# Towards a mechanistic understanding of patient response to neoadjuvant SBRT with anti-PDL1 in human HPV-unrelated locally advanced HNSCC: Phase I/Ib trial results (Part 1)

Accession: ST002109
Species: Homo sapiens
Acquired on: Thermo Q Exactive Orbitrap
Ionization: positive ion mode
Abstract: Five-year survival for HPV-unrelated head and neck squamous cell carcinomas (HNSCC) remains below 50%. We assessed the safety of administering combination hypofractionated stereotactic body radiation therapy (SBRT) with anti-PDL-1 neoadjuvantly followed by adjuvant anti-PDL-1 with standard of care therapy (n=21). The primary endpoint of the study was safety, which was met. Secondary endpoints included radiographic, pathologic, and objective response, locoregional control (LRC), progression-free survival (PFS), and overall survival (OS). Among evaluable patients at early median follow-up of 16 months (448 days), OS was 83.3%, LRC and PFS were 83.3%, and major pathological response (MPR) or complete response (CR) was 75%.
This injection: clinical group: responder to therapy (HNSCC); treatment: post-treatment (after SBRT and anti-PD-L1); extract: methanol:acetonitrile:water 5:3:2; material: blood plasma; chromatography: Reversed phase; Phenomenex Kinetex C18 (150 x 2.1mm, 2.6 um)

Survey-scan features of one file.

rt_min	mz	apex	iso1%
1.28	227.022	2.9e4	-
1.28	172.169	2.5e4	-
1.28	149.132	2.4e4	-
1.28	263.148	2.3e4	-
1.29	75.056	2.1e5	-
1.29	253.216	2.6e4	-
1.29	179.106	2.5e4	-
1.30	87.092	6.8e4	-
1.30	77.043	3.0e4	-
1.30	217.107	2.9e4	-
1.31	183.086	2.7e4	-
1.32	154.122	3.1e4	-
1.32	73.066	3.1e4	-
1.32	120.066	2.6e4	-
1.32	116.043	2.3e4	-
1.32	95.050	2.8e4	-
1.32	193.034	2.5e4	-
1.33	88.024	1.2e5	-
1.34	116.972	3.2e4	-
1.34	192.065	2.5e4	-
1.34	69.034	5.2e4	-
1.34	199.133	4.7e4	-
1.34	361.150	3.6e4	-
1.34	201.148	3.1e4	-
1.34	117.074	2.7e4	-
1.34	129.018	2.7e4	-
1.34	163.112	2.7e4	-
1.34	195.102	2.5e4	-
1.35	103.039	1.5e5	-
1.36	115.087	2.9e4	-
1.36	150.077	2.8e4	-
1.36	94.546	2.7e4	-
1.36	190.107	2.3e4	-
1.37	141.091	1.1e5	-
1.37	82.538	1.0e5	-
1.37	135.003	9.7e4	-
1.37	154.967	4.6e4	-
1.37	111.092	4.3e4	-
1.37	109.076	3.6e4	-
1.37	191.956	3.3e4	-
1.37	176.030	3.1e4	-
1.37	247.096	2.8e4	-
1.37	186.112	2.4e4	-
1.38	129.055	1.9e5	-
1.38	148.018	1.6e5	-
1.38	130.966	1.3e5	-
1.38	139.075	1.0e5	-
1.38	130.077	8.9e4	-
1.38	120.981	4.0e4	-
1.38	584.204	3.9e4	-
1.38	100.113	3.6e4	-
1.38	233.982	3.2e4	-
1.38	171.065	2.6e4	-
1.38	539.145	2.5e4	-
1.38	118.032	2.5e4	-
1.38	76.076	2.4e4	-
1.38	332.119	1.7e5	-
1.38	520.139	2.4e4	-
1.38	107.086	2.4e4	-
1.39	88.113	2.8e4	-
1.39	90.977	2.6e4	-
1.39	205.107	2.6e4	-
1.39	263.149	2.6e4	-
1.39	159.965	2.4e4	-
1.40	95.050	2.6e4	-
1.40	215.164	2.6e4	-
1.40	125.023	2.5e4	-
1.40	214.988	2.4e4	-
1.40	148.977	2.0e5	-
1.40	128.019	1.2e5	-
1.40	102.971	5.1e4	-
1.40	155.974	3.8e4	-
1.40	102.013	3.4e4	-
1.40	101.079	3.0e4	-
1.40	85.048	3.0e4	-
1.40	149.940	2.9e4	-
1.40	172.169	2.7e4	-
1.40	89.072	2.6e4	-
1.40	165.983	2.5e4	-
1.44	95.044	2.6e4	-
1.46	163.112	2.7e4	-
1.46	297.242	2.5e4	-
1.46	594.158	2.2e4	-
1.47	79.019	1.2e5	-
1.47	202.029	2.8e4	-
1.47	100.510	2.5e4	-
1.48	217.107	2.8e4	-
1.48	190.144	2.4e4	-
1.48	200.996	2.9e4	-
1.48	109.065	2.5e4	-
1.49	179.106	2.6e4	-
1.50	253.216	2.1e4	-
1.51	183.065	3.4e4	-
1.51	95.044	3.0e4	-
1.51	89.072	2.6e4	-
1.51	186.981	7.4e4	-
1.51	263.087	6.0e4	-
1.51	657.226	4.0e4	-
1.51	182.092	3.9e4	-
1.51	169.046	3.2e4	-
